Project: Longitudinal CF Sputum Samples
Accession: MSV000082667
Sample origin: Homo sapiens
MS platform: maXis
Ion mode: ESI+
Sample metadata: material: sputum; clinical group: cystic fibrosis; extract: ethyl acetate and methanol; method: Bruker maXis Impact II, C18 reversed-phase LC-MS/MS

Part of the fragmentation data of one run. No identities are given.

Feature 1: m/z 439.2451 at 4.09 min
| m/z | rel. int. |
|---|---|
| 84.0391 | 130 |
| 84.0778 | 131 |
| 86.0919 | 454 |
| 101.0682 | 115 |
| 120.0781 | 677 |
| 129.1004 | 132 |
| 130.0837 | 131 |
| 136.0724 | 118 |
| 141.1001 | 106 |
| 147.1113 | 196 |
| 156.1007 | 127 |
| 198.0858 | 145 |
| 201.1222 | 999 |
| 202.1274 | 115 |
| 226.0813 | 165 |
| 229.1555 | 183 |
| 234.1228 | 166 |
| 243.1078 | 183 |

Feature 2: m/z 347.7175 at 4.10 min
| m/z | rel. int. |
|---|---|
| 84.0767 | 62 |
| 86.0923 | 491 |
| 110.0678 | 838 |
| 120.0779 | 218 |
| 132.0996 | 171 |
| 136.0741 | 149 |
| 178.1337 | 253 |
| 179.1349 | 57 |
| 223.1549 | 999 |
| 224.1593 | 67 |
| 233.1391 | 156 |
| 251.1529 | 863 |
| 252.1541 | 112 |
| 268.1793 | 93 |
| 299.1454 | 91 |
| 302.1610 | 188 |
| 344.1707 | 317 |
| 345.1700 | 61 |

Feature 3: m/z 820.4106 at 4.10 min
| m/z | rel. int. |
|---|---|
| 70.0603 | 175 |
| 166.0851 | 130 |
| 169.1323 | 318 |
| 185.0909 | 136 |
| 199.1068 | 245 |
| 213.1598 | 121 |
| 226.1153 | 125 |
| 227.1028 | 591 |
| 296.1234 | 127 |
| 297.1912 | 175 |
| 314.1321 | 182 |
| 356.1478 | 457 |
| 396.2247 | 178 |
| 443.1778 | 238 |
| 521.2256 | 999 |
| 522.2277 | 256 |
| 525.2756 | 187 |
| 608.2574 | 299 |

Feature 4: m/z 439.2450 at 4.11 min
| m/z | rel. int. |
|---|---|
| 70.0599 | 162 |
| 72.0762 | 156 |
| 84.0760 | 252 |
| 86.0919 | 425 |
| 120.0779 | 999 |
| 121.0817 | 164 |
| 129.0996 | 472 |
| 130.0870 | 185 |
| 136.0729 | 963 |
| 141.1006 | 187 |
| 156.0978 | 219 |
| 183.1120 | 195 |
| 198.0848 | 167 |
| 200.1398 | 150 |
| 201.1219 | 870 |
| 229.1541 | 204 |
| 234.1245 | 185 |
| 243.1038 | 243 |

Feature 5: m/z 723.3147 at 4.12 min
| m/z | rel. int. |
|---|---|
| 84.0767 | 185 |
| 86.0926 | 87 |
| 102.0524 | 90 |
| 120.0776 | 51 |
| 129.0996 | 999 |
| 130.1031 | 60 |
| 159.0897 | 91 |
| 213.0865 | 124 |
| 215.1387 | 79 |
| 226.1187 | 183 |
| 240.1348 | 231 |
| 244.1302 | 128 |
| 294.1817 | 177 |
| 316.1167 | 59 |
| 344.1298 | 147 |
| 415.1650 | 100 |
| 544.2079 | 139 |
| 545.2134 | 56 |

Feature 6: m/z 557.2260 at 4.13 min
| m/z | rel. int. |
|---|---|
| 70.0598 | 159 |
| 72.0752 | 91 |
| 84.0763 | 83 |
| 86.0925 | 543 |
| 102.0515 | 180 |
| 120.0781 | 999 |
| 129.1006 | 211 |
| 136.0735 | 262 |
| 159.0901 | 104 |
| 173.1259 | 79 |
| 183.1462 | 114 |
| 199.0703 | 79 |
| 201.1232 | 145 |
| 212.1008 | 84 |
| 217.0836 | 337 |
| 229.1556 | 84 |
| 245.0775 | 134 |
| 325.1870 | 83 |

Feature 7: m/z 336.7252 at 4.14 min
| m/z | rel. int. |
|---|---|
| 70.0606 | 74 |
| 74.0556 | 103 |
| 86.0919 | 324 |
| 112.0837 | 105 |
| 132.0994 | 167 |
| 155.0796 | 111 |
| 157.1077 | 64 |
| 169.1083 | 200 |
| 186.1339 | 84 |
| 187.1416 | 61 |
| 197.1020 | 208 |
| 214.1290 | 294 |
| 231.1539 | 66 |
| 282.1938 | 177 |
| 299.2205 | 999 |
| 300.2229 | 150 |
| 326.2331 | 102 |
| 327.2151 | 383 |

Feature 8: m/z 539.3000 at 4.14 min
| m/z | rel. int. |
|---|---|
| 70.0607 | 170 |
| 86.0927 | 493 |
| 87.0499 | 114 |
| 102.0521 | 133 |
| 110.0680 | 999 |
| 111.0700 | 140 |
| 120.0777 | 243 |
| 132.0994 | 213 |
| 136.0728 | 135 |
| 169.1322 | 403 |
| 197.1274 | 234 |
| 215.1400 | 156 |
| 216.1003 | 159 |
| 235.1170 | 134 |
| 244.0914 | 119 |
| 454.2462 | 124 |
| 479.2271 | 118 |
| 493.2055 | 164 |

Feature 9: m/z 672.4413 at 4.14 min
| m/z | rel. int. |
|---|---|
| 86.0912 | 38 |
| 120.0770 | 29 |
| 129.1004 | 33 |
| 169.1057 | 34 |
| 197.1006 | 84 |
| 268.1692 | 27 |
| 282.1941 | 60 |
| 299.2247 | 28 |
| 310.1885 | 53 |
| 395.2802 | 44 |
| 423.2737 | 38 |
| 542.3358 | 51 |
| 559.3597 | 164 |
| 560.3608 | 43 |
| 628.4185 | 28 |
| 655.4152 | 142 |
| 656.4203 | 55 |
| 672.4407 | 999 |

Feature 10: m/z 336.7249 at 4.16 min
| m/z | rel. int. |
|---|---|
| 70.0605 | 106 |
| 74.0553 | 146 |
| 86.0922 | 509 |
| 112.0831 | 155 |
| 132.0988 | 134 |
| 155.0800 | 142 |
| 157.1049 | 74 |
| 169.1072 | 288 |
| 186.1328 | 152 |
| 197.1026 | 298 |
| 214.1302 | 342 |
| 231.1570 | 66 |
| 282.1931 | 121 |
| 299.2204 | 999 |
| 300.2229 | 188 |
| 326.2297 | 110 |
| 327.2154 | 376 |
| 328.2188 | 89 |

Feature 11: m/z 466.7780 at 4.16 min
| m/z | rel. int. |
|---|---|
| 70.0611 | 92 |
| 86.0925 | 413 |
| 129.0988 | 106 |
| 130.0838 | 99 |
| 136.0738 | 270 |
| 141.0996 | 263 |
| 147.1118 | 168 |
| 156.0992 | 121 |
| 169.0954 | 475 |
| 201.1229 | 999 |
| 202.1255 | 171 |
| 229.1184 | 128 |
| 233.1298 | 92 |
| 260.1962 | 167 |
| 261.1251 | 141 |
| 282.1818 | 115 |
| 332.1606 | 111 |
| 428.2877 | 241 |

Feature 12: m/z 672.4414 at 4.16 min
| m/z | rel. int. |
|---|---|
| 70.0593 | 38 |
| 86.0916 | 96 |
| 169.1058 | 50 |
| 197.1039 | 73 |
| 201.1232 | 33 |
| 215.1418 | 34 |
| 229.1162 | 39 |
| 243.1366 | 29 |
| 282.1916 | 50 |
| 310.1915 | 39 |
| 395.2830 | 32 |
| 423.2766 | 38 |
| 542.3297 | 45 |
| 559.3557 | 136 |
| 560.3631 | 41 |
| 655.4158 | 164 |
| 656.4166 | 43 |
| 672.4402 | 999 |

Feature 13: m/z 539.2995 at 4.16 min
| m/z | rel. int. |
|---|---|
| 70.0604 | 355 |
| 84.0373 | 142 |
| 86.0917 | 809 |
| 87.0493 | 151 |
| 102.0525 | 155 |
| 110.0680 | 999 |
| 120.0776 | 591 |
| 129.0995 | 318 |
| 132.1008 | 236 |
| 136.0724 | 352 |
| 169.1316 | 204 |
| 183.1483 | 160 |
| 197.1294 | 260 |
| 201.1214 | 239 |
| 243.1389 | 177 |
| 356.1481 | 130 |
| 496.2590 | 143 |
| 513.2743 | 132 |

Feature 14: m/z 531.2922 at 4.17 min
| m/z | rel. int. |
|---|---|
| 70.0598 | 296 |
| 84.0387 | 155 |
| 86.0919 | 526 |
| 101.0666 | 151 |
| 120.0767 | 726 |
| 121.0820 | 135 |
| 129.0972 | 172 |
| 169.1318 | 138 |
| 173.1272 | 186 |
| 175.0707 | 116 |
| 201.1224 | 202 |
| 215.1377 | 999 |
| 216.1411 | 127 |
| 230.1227 | 112 |
| 314.1442 | 125 |
| 331.1726 | 119 |
| 442.2014 | 108 |
| 459.2382 | 280 |

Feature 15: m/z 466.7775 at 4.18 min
| m/z | rel. int. |
|---|---|
| 70.0610 | 145 |
| 84.0763 | 155 |
| 86.0919 | 786 |
| 120.0771 | 427 |
| 129.0981 | 258 |
| 136.0731 | 283 |
| 141.1020 | 305 |
| 147.1105 | 132 |
| 156.1000 | 121 |
| 169.0947 | 543 |
| 183.1100 | 110 |
| 201.1225 | 999 |
| 202.1279 | 128 |
| 229.1170 | 121 |
| 260.1952 | 287 |
| 261.1215 | 164 |
| 282.1837 | 105 |
| 428.2883 | 372 |

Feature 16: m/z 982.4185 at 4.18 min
| m/z | rel. int. |
|---|---|
| 120.0780 | 250 |
| 150.0568 | 371 |
| 185.1274 | 391 |
| 235.1065 | 426 |
| 240.0999 | 285 |
| 258.1093 | 664 |
| 263.1032 | 236 |
| 277.1183 | 222 |
| 300.1561 | 999 |
| 301.1571 | 259 |
| 369.1393 | 210 |
| 389.1513 | 386 |
| 392.1482 | 290 |
| 407.1609 | 413 |
| 419.2289 | 304 |
| 447.2249 | 324 |
| 576.2628 | 424 |
| 704.3258 | 243 |

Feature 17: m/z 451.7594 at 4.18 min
| m/z | rel. int. |
|---|---|
| 70.0593 | 84 |
| 86.0916 | 295 |
| 113.0656 | 71 |
| 120.0776 | 158 |
| 128.1033 | 68 |
| 173.1265 | 999 |
| 174.1285 | 88 |
| 185.1007 | 174 |
| 195.1113 | 91 |
| 201.1222 | 93 |
| 217.1340 | 79 |
| 237.1327 | 196 |
| 254.1618 | 452 |
| 259.1523 | 69 |
| 302.1718 | 132 |
| 373.2376 | 165 |
| 384.2033 | 105 |
| 401.2329 | 118 |

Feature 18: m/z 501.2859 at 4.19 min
| m/z | rel. int. |
|---|---|
| 70.0601 | 244 |
| 86.0916 | 778 |
| 87.0951 | 113 |
| 102.0500 | 115 |
| 110.0680 | 999 |
| 111.0711 | 87 |
| 112.0818 | 121 |
| 120.0776 | 134 |
| 129.0989 | 211 |
| 132.0973 | 142 |
| 136.0756 | 116 |
| 159.0938 | 93 |
| 169.1320 | 206 |
| 197.0941 | 90 |
| 215.1428 | 97 |
| 229.1547 | 222 |
| 364.1945 | 96 |
| 399.2334 | 199 |

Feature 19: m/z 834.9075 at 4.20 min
| m/z | rel. int. |
|---|---|
| 72.0762 | 171 |
| 86.0915 | 409 |
| 120.0775 | 111 |
| 159.0718 | 110 |
| 185.1637 | 652 |
| 213.1594 | 419 |
| 215.1370 | 124 |
| 231.1084 | 109 |
| 285.1190 | 140 |
| 303.1305 | 128 |
| 306.1610 | 142 |
| 368.1594 | 171 |
| 378.0962 | 110 |
| 454.2348 | 133 |
| 479.2624 | 111 |
| 492.2258 | 214 |
| 759.3801 | 999 |
| 760.3867 | 247 |

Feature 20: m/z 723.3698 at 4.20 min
| m/z | rel. int. |
|---|---|
| 72.0758 | 361 |
| 86.0923 | 606 |
| 129.0994 | 141 |
| 136.0734 | 262 |
| 145.0581 | 127 |
| 155.0801 | 168 |
| 185.0911 | 156 |
| 185.1642 | 999 |
| 202.0815 | 163 |
| 205.0998 | 200 |
| 213.1601 | 398 |
| 242.1134 | 129 |
| 267.1152 | 134 |
| 285.1202 | 139 |
| 368.1570 | 270 |
| 386.1661 | 233 |
| 499.1996 | 132 |
| 629.3340 | 129 |

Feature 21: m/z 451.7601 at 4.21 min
| m/z | rel. int. |
|---|---|
| 70.0604 | 159 |
| 86.0921 | 414 |
| 113.0676 | 79 |
| 120.0781 | 88 |
| 128.1039 | 75 |
| 173.1274 | 999 |
| 174.1288 | 80 |
| 185.1001 | 250 |
| 194.1284 | 76 |
| 195.1109 | 94 |
| 201.1212 | 83 |
| 212.1395 | 69 |
| 237.1340 | 254 |
| 254.1618 | 462 |
| 259.1533 | 111 |
| 302.1714 | 121 |
| 373.2353 | 125 |
| 401.2300 | 164 |

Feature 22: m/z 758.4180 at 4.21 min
| m/z | rel. int. |
|---|---|
| 70.0603 | 176 |
| 86.0936 | 278 |
| 120.0772 | 69 |
| 129.0996 | 108 |
| 131.0781 | 75 |
| 132.0981 | 101 |
| 136.0721 | 119 |
| 171.1097 | 71 |
| 173.0890 | 75 |
| 185.1292 | 82 |
| 187.1074 | 999 |
| 188.1089 | 131 |
| 201.0888 | 92 |
| 215.1392 | 136 |
| 230.1475 | 93 |
| 243.1378 | 81 |
| 288.1608 | 126 |
| 300.1571 | 66 |

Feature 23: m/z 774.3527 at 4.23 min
| m/z | rel. int. |
|---|---|
| 86.0920 | 230 |
| 130.0473 | 65 |
| 158.0432 | 324 |
| 203.0668 | 103 |
| 231.0617 | 391 |
| 273.0717 | 495 |
| 324.0817 | 53 |
| 342.0935 | 63 |
| 360.1051 | 81 |
| 370.0910 | 107 |
| 388.0999 | 999 |
| 389.1026 | 128 |
| 455.1795 | 62 |
| 473.1886 | 285 |
| 474.1948 | 71 |
| 501.1846 | 514 |
| 502.1873 | 132 |
| 572.2224 | 247 |

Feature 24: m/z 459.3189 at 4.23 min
| m/z | rel. int. |
|---|---|
| 70.0609 | 121 |
| 86.0913 | 999 |
| 110.0687 | 76 |
| 120.0790 | 93 |
| 129.0970 | 118 |
| 130.0640 | 137 |
| 132.1007 | 97 |
| 136.0734 | 160 |
| 141.1003 | 80 |
| 187.1046 | 86 |
| 187.1452 | 166 |
| 199.1798 | 328 |
| 201.1219 | 83 |
| 215.1369 | 189 |
| 227.1740 | 165 |
| 233.1492 | 364 |
| 243.1368 | 123 |
| 328.2259 | 181 |

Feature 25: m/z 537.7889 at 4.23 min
| m/z | rel. int. |
|---|---|
| 74.0561 | 65 |
| 84.0755 | 65 |
| 86.0916 | 331 |
| 120.0781 | 81 |
| 129.0998 | 97 |
| 136.0726 | 56 |
| 141.0998 | 88 |
| 147.1105 | 118 |
| 156.1003 | 96 |
| 183.1109 | 78 |
| 201.1227 | 999 |
| 202.1242 | 84 |
| 215.1384 | 61 |
| 229.1163 | 111 |
| 260.1965 | 84 |
| 274.1047 | 251 |
| 286.1397 | 62 |
| 331.2357 | 104 |

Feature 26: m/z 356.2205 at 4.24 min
| m/z | rel. int. |
|---|---|
| 84.0414 | 118 |
| 86.0926 | 999 |
| 120.0773 | 175 |
| 129.0621 | 97 |
| 131.1148 | 52 |
| 132.0988 | 342 |
| 141.0579 | 56 |
| 165.0509 | 46 |
| 197.1287 | 546 |
| 225.1263 | 52 |
| 229.1572 | 79 |
| 239.1202 | 46 |
| 242.1428 | 71 |
| 245.1885 | 70 |
| 257.1229 | 58 |

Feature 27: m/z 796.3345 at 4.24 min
| m/z | rel. int. |
|---|---|
| 86.0912 | 45 |
| 120.0775 | 39 |
| 158.0420 | 39 |
| 201.1206 | 41 |
| 215.1391 | 59 |
| 273.0661 | 47 |
| 296.1661 | 54 |
| 388.0942 | 119 |
| 409.2433 | 271 |
| 410.0855 | 73 |
| 411.1887 | 64 |
| 501.1849 | 75 |
| 524.2715 | 128 |
| 526.2123 | 53 |
| 639.2993 | 131 |
| 683.2534 | 223 |
| 684.2479 | 51 |
| 796.3346 | 999 |

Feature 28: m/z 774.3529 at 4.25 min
| m/z | rel. int. |
|---|---|
| 86.0923 | 332 |
| 88.0354 | 138 |
| 158.0427 | 439 |
| 201.1220 | 83 |
| 203.0664 | 221 |
| 231.0610 | 458 |
| 273.0730 | 554 |
| 274.0764 | 83 |
| 342.0943 | 82 |
| 360.1058 | 178 |
| 370.0892 | 113 |
| 388.1005 | 999 |
| 389.1042 | 169 |
| 455.1767 | 93 |
| 473.1888 | 290 |
| 501.1838 | 511 |
| 502.1862 | 98 |
| 572.2199 | 201 |

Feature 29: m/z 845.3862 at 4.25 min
| m/z | rel. int. |
|---|---|
| 86.0914 | 176 |
| 120.0759 | 326 |
| 136.0733 | 289 |
| 166.0841 | 572 |
| 217.0826 | 390 |
| 226.1540 | 241 |
| 237.1238 | 273 |
| 245.0766 | 790 |
| 267.1332 | 364 |
| 268.1368 | 175 |
| 328.1149 | 999 |
| 346.1257 | 609 |
| 459.2474 | 216 |
| 491.1797 | 400 |
| 509.1907 | 387 |
| 687.3493 | 288 |
| 816.3831 | 285 |
| 843.6292 | 194 |

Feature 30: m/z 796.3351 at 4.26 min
| m/z | rel. int. |
|---|---|
| 70.0592 | 105 |
| 136.0733 | 153 |
| 199.1073 | 136 |
| 215.1392 | 152 |
| 252.1339 | 132 |
| 270.1451 | 176 |
| 286.1427 | 124 |
| 341.2177 | 132 |
| 369.2168 | 176 |
| 409.2424 | 150 |
| 456.2453 | 132 |
| 500.3071 | 147 |
| 524.2743 | 151 |
| 553.2990 | 108 |
| 571.3088 | 104 |
| 639.2962 | 122 |
| 683.2587 | 170 |
| 796.3380 | 999 |

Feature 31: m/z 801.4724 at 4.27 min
| m/z | rel. int. |
|---|---|
| 171.1106 | 236 |
| 187.1437 | 348 |
| 199.1070 | 310 |
| 215.1378 | 348 |
| 252.1340 | 484 |
| 270.1451 | 825 |
| 302.1707 | 251 |
| 339.1680 | 273 |
| 341.2224 | 321 |
| 357.1780 | 397 |
| 369.2148 | 686 |
| 456.2477 | 318 |
| 500.3087 | 999 |
| 501.3116 | 291 |
| 553.2966 | 388 |
| 571.3120 | 341 |
| 587.3389 | 233 |
| 801.4726 | 263 |

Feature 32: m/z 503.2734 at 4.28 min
| m/z | rel. int. |
|---|---|
| 72.0759 | 347 |
| 86.0921 | 438 |
| 120.0773 | 999 |
| 121.0819 | 135 |
| 127.0849 | 120 |
| 136.0735 | 162 |
| 169.0948 | 177 |
| 173.1273 | 137 |
| 184.0724 | 122 |
| 201.1223 | 357 |
| 202.0814 | 132 |
| 214.1164 | 150 |
| 230.0748 | 204 |
| 249.1216 | 217 |
| 271.1760 | 140 |
| 397.2123 | 123 |
| 451.2309 | 198 |
| 452.2332 | 133 |

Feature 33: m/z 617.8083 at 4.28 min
| m/z | rel. int. |
|---|---|
| 70.0599 | 215 |
| 84.0403 | 185 |
| 86.0915 | 727 |
| 102.0523 | 255 |
| 120.0773 | 404 |
| 129.0998 | 221 |
| 159.0799 | 197 |
| 181.0588 | 200 |
| 184.0681 | 205 |
| 201.1228 | 186 |
| 202.0835 | 305 |
| 217.0806 | 350 |
| 230.0772 | 664 |
| 245.0771 | 999 |
| 269.1265 | 162 |
| 343.1659 | 199 |
| 358.1619 | 205 |
| 416.1943 | 195 |

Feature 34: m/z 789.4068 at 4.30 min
| m/z | rel. int. |
|---|---|
| 72.0755 | 243 |
| 86.0919 | 402 |
| 129.1002 | 243 |
| 173.1266 | 375 |
| 185.1646 | 340 |
| 201.1231 | 392 |
| 203.1005 | 787 |
| 213.0875 | 318 |
| 213.1616 | 599 |
| 231.1700 | 397 |
| 243.1334 | 253 |
| 247.1446 | 265 |
| 270.1078 | 233 |
| 287.1344 | 438 |
| 342.2022 | 999 |
| 350.1685 | 288 |
| 398.1706 | 619 |
| 441.2724 | 304 |

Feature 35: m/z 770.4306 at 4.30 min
| m/z | rel. int. |
|---|---|
| 70.0594 | 132 |
| 86.0908 | 125 |
| 120.0765 | 88 |
| 187.1046 | 200 |
| 199.1070 | 130 |
| 201.1240 | 170 |
| 215.1386 | 112 |
| 226.1173 | 118 |
| 227.1030 | 999 |
| 229.1152 | 89 |
| 254.1481 | 131 |
| 326.1732 | 871 |
| 327.1744 | 192 |
| 425.2407 | 294 |
| 426.2439 | 105 |
| 455.2187 | 112 |
| 542.3223 | 314 |
| 554.2795 | 143 |

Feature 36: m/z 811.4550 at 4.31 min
| m/z | rel. int. |
|---|---|
| 70.0595 | 164 |
| 127.0842 | 639 |
| 155.0789 | 947 |
| 197.1281 | 180 |
| 217.0790 | 235 |
| 252.1366 | 999 |
| 294.1855 | 174 |
| 300.1379 | 202 |
| 323.2070 | 488 |
| 351.2034 | 288 |
| 438.2332 | 307 |
| 567.2808 | 233 |
| 594.2924 | 181 |
| 652.3655 | 198 |
| 662.3561 | 240 |
| 680.3631 | 431 |
| 681.3771 | 164 |
| 811.4592 | 620 |

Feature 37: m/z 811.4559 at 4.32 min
| m/z | rel. int. |
|---|---|
| 70.0605 | 165 |
| 86.0908 | 123 |
| 127.0842 | 509 |
| 155.0794 | 791 |
| 252.1340 | 999 |
| 294.1829 | 171 |
| 300.1361 | 120 |
| 323.2086 | 456 |
| 351.2044 | 213 |
| 360.1199 | 117 |
| 413.2082 | 124 |
| 438.2390 | 236 |
| 549.2736 | 229 |
| 567.2807 | 288 |
| 568.2740 | 116 |
| 680.3575 | 318 |
| 681.3656 | 137 |
| 811.4523 | 295 |

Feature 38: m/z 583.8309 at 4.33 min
| m/z | rel. int. |
|---|---|
| 70.0595 | 159 |
| 84.0395 | 170 |
| 86.0915 | 457 |
| 89.0669 | 180 |
| 101.0660 | 219 |
| 118.0825 | 207 |
| 129.0999 | 260 |
| 183.0741 | 225 |
| 200.1029 | 282 |
| 212.1017 | 999 |
| 214.1174 | 150 |
| 229.1547 | 338 |
| 242.1490 | 157 |
| 297.1578 | 158 |
| 299.1686 | 184 |
| 325.1888 | 409 |
| 385.2176 | 215 |
| 413.2139 | 190 |

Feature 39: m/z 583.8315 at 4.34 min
| m/z | rel. int. |
|---|---|
| 70.0597 | 250 |
| 84.0401 | 288 |
| 84.0772 | 235 |
| 86.0924 | 999 |
| 101.0671 | 313 |
| 129.0993 | 730 |
| 183.0732 | 219 |
| 186.1232 | 271 |
| 189.1233 | 174 |
| 200.1019 | 334 |
| 212.1023 | 769 |
| 214.1144 | 201 |
| 226.1200 | 210 |
| 229.1539 | 641 |
| 280.1658 | 170 |
| 297.1578 | 230 |
| 325.1870 | 332 |
| 515.2206 | 237 |

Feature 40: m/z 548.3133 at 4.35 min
| m/z | rel. int. |
|---|---|
| 84.0391 | 353 |
| 86.0921 | 999 |
| 101.0663 | 339 |
| 110.0674 | 422 |
| 118.0824 | 333 |
| 129.0998 | 404 |
| 132.0982 | 314 |
| 189.1210 | 368 |
| 212.1021 | 861 |
| 229.1552 | 767 |
| 243.1093 | 623 |
| 280.1663 | 324 |
| 297.1562 | 666 |
| 299.1734 | 304 |
| 325.1539 | 395 |
| 325.1878 | 548 |
| 342.1787 | 658 |
| 455.2616 | 456 |

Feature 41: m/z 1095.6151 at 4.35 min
| m/z | rel. int. |
|---|---|
| 212.1017 | 145 |
| 325.1599 | 94 |
| 325.1883 | 268 |
| 342.1815 | 137 |
| 438.2367 | 136 |
| 453.2474 | 358 |
| 455.2605 | 201 |
| 524.2858 | 271 |
| 641.3627 | 999 |
| 642.3663 | 300 |
| 643.3659 | 120 |
| 666.3592 | 87 |
| 754.4510 | 136 |
| 762.4133 | 144 |
| 779.4418 | 193 |
| 907.4949 | 128 |
| 1077.6071 | 124 |
| 1095.6095 | 568 |

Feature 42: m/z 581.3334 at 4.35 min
| m/z | rel. int. |
|---|---|
| 70.0605 | 300 |
| 84.0765 | 233 |
| 86.0915 | 912 |
| 102.0508 | 216 |
| 120.0787 | 250 |
| 129.0998 | 999 |
| 186.1221 | 548 |
| 200.1015 | 321 |
| 212.1033 | 705 |
| 215.1378 | 213 |
| 226.1207 | 398 |
| 229.1538 | 932 |
| 240.0996 | 198 |
| 297.1617 | 210 |
| 325.1912 | 308 |
| 385.2254 | 189 |
| 386.1807 | 212 |
| 515.2238 | 305 |

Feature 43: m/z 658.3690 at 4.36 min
| m/z | rel. int. |
|---|---|
| 70.0604 | 263 |
| 84.0761 | 119 |
| 86.0917 | 435 |
| 110.0676 | 158 |
| 120.0758 | 288 |
| 129.1013 | 243 |
| 159.0901 | 171 |
| 183.1473 | 132 |
| 215.1385 | 627 |
| 229.1189 | 452 |
| 229.1557 | 999 |
| 230.1583 | 170 |
| 233.1662 | 201 |
| 243.1329 | 214 |
| 298.1410 | 315 |
| 299.1398 | 123 |
| 316.1520 | 399 |
| 448.2544 | 180 |

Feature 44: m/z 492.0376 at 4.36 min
| m/z | rel. int. |
|---|---|
| 70.0604 | 208 |
| 84.0400 | 178 |
| 86.0926 | 999 |
| 102.0512 | 208 |
| 155.0806 | 278 |
| 203.1384 | 311 |
| 215.1376 | 238 |
| 225.1703 | 477 |
| 253.1665 | 298 |
| 284.1246 | 501 |
| 338.2580 | 180 |
| 355.2834 | 312 |
| 366.2518 | 226 |
| 383.2764 | 396 |
| 396.1529 | 264 |
| 468.3681 | 690 |
| 469.3649 | 205 |
| 479.3373 | 184 |

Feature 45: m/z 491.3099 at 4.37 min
| m/z | rel. int. |
|---|---|
| 70.0597 | 192 |
| 84.0397 | 173 |
| 86.0917 | 999 |
| 102.0510 | 252 |
| 112.0841 | 172 |
| 155.0809 | 268 |
| 203.1380 | 227 |
| 225.1703 | 603 |
| 253.1655 | 352 |
| 256.1288 | 260 |
| 270.1932 | 168 |
| 284.1243 | 317 |
| 355.2817 | 451 |
| 366.2531 | 308 |
| 383.2780 | 413 |
| 451.3405 | 169 |
| 468.3677 | 833 |
| 469.3690 | 211 |

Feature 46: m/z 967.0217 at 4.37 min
| m/z | rel. int. |
|---|---|
| 211.1451 | 210 |
| 215.1394 | 481 |
| 241.0801 | 170 |
| 282.1848 | 301 |
| 283.1841 | 118 |
| 342.1299 | 930 |
| 343.1369 | 152 |
| 360.1385 | 261 |
| 413.1672 | 999 |
| 414.1682 | 166 |
| 426.2302 | 133 |
| 431.1790 | 402 |
| 527.2806 | 130 |
| 528.2337 | 142 |
| 695.3737 | 180 |
| 712.3540 | 162 |
| 909.4979 | 325 |
| 910.4966 | 153 |

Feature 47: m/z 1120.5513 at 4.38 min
| m/z | rel. int. |
|---|---|
| 223.1077 | 62 |
| 251.1028 | 100 |
| 287.1346 | 73 |
| 380.1464 | 301 |
| 398.1689 | 314 |
| 493.2306 | 77 |
| 497.2366 | 270 |
| 498.2386 | 63 |
| 610.3217 | 86 |
| 611.3101 | 88 |
| 628.3315 | 999 |
| 629.3352 | 295 |
| 630.3381 | 74 |
| 741.4147 | 145 |
| 890.3876 | 128 |
| 989.4559 | 134 |
| 990.4586 | 69 |
| 1120.5522 | 261 |

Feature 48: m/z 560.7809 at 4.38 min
| m/z | rel. int. |
|---|---|
| 72.0761 | 88 |
| 86.0921 | 160 |
| 102.0516 | 68 |
| 132.1004 | 115 |
| 136.0731 | 186 |
| 213.0863 | 218 |
| 223.1075 | 999 |
| 224.1103 | 135 |
| 231.1701 | 85 |
| 251.1035 | 453 |
| 252.1062 | 79 |
| 269.1229 | 95 |
| 270.1088 | 160 |
| 287.1363 | 274 |
| 370.1737 | 101 |
| 380.1470 | 379 |
| 381.1494 | 85 |
| 398.1687 | 347 |

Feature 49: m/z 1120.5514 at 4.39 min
| m/z | rel. int. |
|---|---|
| 223.1078 | 95 |
| 251.1030 | 169 |
| 287.1367 | 102 |
| 380.1469 | 384 |
| 381.1495 | 80 |
| 398.1689 | 398 |
| 399.1704 | 76 |
| 469.2416 | 76 |
| 493.2301 | 96 |
| 497.2370 | 323 |
| 610.3203 | 101 |
| 611.3107 | 83 |
| 628.3311 | 999 |
| 629.3340 | 293 |
| 741.4140 | 144 |
| 890.3911 | 131 |
| 989.4558 | 135 |
| 1120.5503 | 228 |

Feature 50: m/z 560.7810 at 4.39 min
| m/z | rel. int. |
|---|---|
| 70.0600 | 71 |
| 72.0762 | 76 |
| 86.0917 | 191 |
| 132.0996 | 150 |
| 136.0727 | 169 |
| 185.0914 | 76 |
| 213.0870 | 202 |
| 223.1069 | 999 |
| 224.1113 | 145 |
| 242.1493 | 89 |
| 251.1022 | 468 |
| 252.1034 | 76 |
| 270.1098 | 182 |
| 287.1358 | 289 |
| 370.1743 | 116 |
| 380.1482 | 339 |
| 381.1494 | 72 |
| 398.1688 | 286 |

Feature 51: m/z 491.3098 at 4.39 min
| m/z | rel. int. |
|---|---|
| 70.0613 | 173 |
| 84.0406 | 240 |
| 86.0916 | 999 |
| 102.0509 | 327 |
| 120.0776 | 222 |
| 129.1066 | 148 |
| 155.0801 | 398 |
| 203.1373 | 203 |
| 225.1716 | 384 |
| 253.1705 | 177 |
| 256.1263 | 145 |
| 284.1245 | 417 |
| 355.2797 | 250 |
| 366.2518 | 254 |
| 383.2791 | 323 |
| 451.3376 | 177 |
| 468.3679 | 568 |
| 469.3731 | 197 |

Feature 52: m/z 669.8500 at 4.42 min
| m/z | rel. int. |
|---|---|
| 70.0614 | 118 |
| 84.0746 | 93 |
| 86.0928 | 271 |
| 120.0780 | 999 |
| 129.0979 | 123 |
| 136.0746 | 101 |
| 166.0853 | 196 |
| 169.0960 | 101 |
| 199.1109 | 188 |
| 227.1013 | 274 |
| 230.0769 | 98 |
| 235.1063 | 135 |
| 244.0949 | 114 |
| 313.1545 | 167 |
| 329.1443 | 149 |
| 357.1738 | 101 |
| 358.1617 | 110 |
| 457.2721 | 99 |

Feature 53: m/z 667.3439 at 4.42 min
| m/z | rel. int. |
|---|---|
| 70.0605 | 109 |
| 72.0770 | 101 |
| 86.0915 | 292 |
| 120.0779 | 999 |
| 129.0995 | 119 |
| 166.0842 | 240 |
| 197.1682 | 110 |
| 199.1073 | 155 |
| 201.1214 | 118 |
| 227.0695 | 103 |
| 227.1027 | 254 |
| 235.1047 | 124 |
| 242.1523 | 100 |
| 313.1566 | 325 |
| 314.1598 | 126 |
| 329.1415 | 147 |
| 345.1367 | 100 |
| 357.1771 | 123 |

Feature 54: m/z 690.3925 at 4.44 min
| m/z | rel. int. |
|---|---|
| 70.0602 | 218 |
| 86.0919 | 792 |
| 101.0664 | 287 |
| 120.0778 | 218 |
| 129.0990 | 321 |
| 159.0880 | 233 |
| 199.1069 | 175 |
| 200.1403 | 259 |
| 201.1238 | 999 |
| 227.1024 | 459 |
| 229.1217 | 418 |
| 231.1707 | 257 |
| 235.1090 | 190 |
| 263.1000 | 282 |
| 357.1780 | 670 |
| 358.1768 | 170 |
| 456.2470 | 239 |
| 457.2641 | 278 |

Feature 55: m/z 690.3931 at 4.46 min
| m/z | rel. int. |
|---|---|
| 70.0597 | 191 |
| 86.0919 | 961 |
| 101.0677 | 172 |
| 120.0778 | 185 |
| 129.0979 | 183 |
| 159.0904 | 227 |
| 173.0905 | 333 |
| 201.0866 | 999 |
| 201.1223 | 430 |
| 215.1381 | 303 |
| 227.1010 | 294 |
| 229.1173 | 214 |
| 243.1335 | 482 |
| 244.1381 | 140 |
| 314.1710 | 563 |
| 315.1750 | 222 |
| 343.1621 | 206 |
| 357.1774 | 214 |

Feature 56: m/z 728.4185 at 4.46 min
| m/z | rel. int. |
|---|---|
| 70.0592 | 111 |
| 86.0922 | 500 |
| 129.1002 | 88 |
| 203.0666 | 203 |
| 227.1756 | 87 |
| 229.1533 | 948 |
| 230.1584 | 113 |
| 274.1043 | 142 |
| 288.1566 | 104 |
| 300.1921 | 134 |
| 316.1508 | 999 |
| 317.1560 | 171 |
| 342.1747 | 101 |
| 342.2066 | 99 |
| 387.1891 | 219 |
| 429.2346 | 281 |
| 472.2831 | 86 |
| 500.2740 | 171 |

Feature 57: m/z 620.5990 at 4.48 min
| m/z | rel. int. |
|---|---|
| 70.0606 | 192 |
| 84.0744 | 197 |
| 86.0910 | 658 |
| 120.0786 | 999 |
| 129.0976 | 327 |
| 136.0740 | 363 |
| 159.0899 | 387 |
| 171.1156 | 185 |
| 173.1268 | 300 |
| 199.1848 | 219 |
| 201.1228 | 490 |
| 230.0778 | 307 |
| 230.1139 | 385 |
| 243.1316 | 283 |
| 263.1383 | 214 |
| 274.1217 | 331 |
| 302.1115 | 273 |
| 540.0057 | 407 |

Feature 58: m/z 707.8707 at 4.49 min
| m/z | rel. int. |
|---|---|
| 70.0600 | 294 |
| 86.0915 | 999 |
| 120.0779 | 678 |
| 157.0936 | 218 |
| 167.0803 | 431 |
| 185.0922 | 587 |
| 201.1241 | 230 |
| 231.1702 | 542 |
| 244.0930 | 205 |
| 280.1678 | 266 |
| 298.1766 | 157 |
| 314.1494 | 179 |
| 359.1218 | 298 |
| 377.6796 | 160 |
| 415.2563 | 644 |
| 416.2623 | 175 |
| 430.1516 | 222 |
| 614.3812 | 181 |

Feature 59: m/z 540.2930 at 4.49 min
| m/z | rel. int. |
|---|---|
| 70.0592 | 69 |
| 86.0911 | 374 |
| 110.0678 | 66 |
| 116.0676 | 108 |
| 120.0780 | 144 |
| 129.0986 | 78 |
| 166.0850 | 100 |
| 171.1117 | 60 |
| 173.1269 | 999 |
| 174.1313 | 96 |
| 201.1207 | 145 |
| 225.1219 | 74 |
| 229.1546 | 82 |
| 255.1068 | 83 |
| 277.1131 | 94 |
| 368.1982 | 58 |
| 425.2367 | 97 |
| 538.3243 | 97 |

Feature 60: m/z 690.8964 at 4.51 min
| m/z | rel. int. |
|---|---|
| 86.0916 | 606 |
| 101.0663 | 280 |
| 155.0799 | 174 |
| 187.1427 | 999 |
| 188.1458 | 155 |
| 189.1210 | 198 |
| 200.1031 | 491 |
| 212.1022 | 951 |
| 213.1046 | 159 |
| 215.1388 | 589 |
| 299.1727 | 278 |
| 314.1486 | 169 |
| 325.1880 | 510 |
| 342.1818 | 162 |
| 453.2469 | 336 |
| 524.2858 | 183 |
| 599.3537 | 178 |
| 627.3475 | 337 |
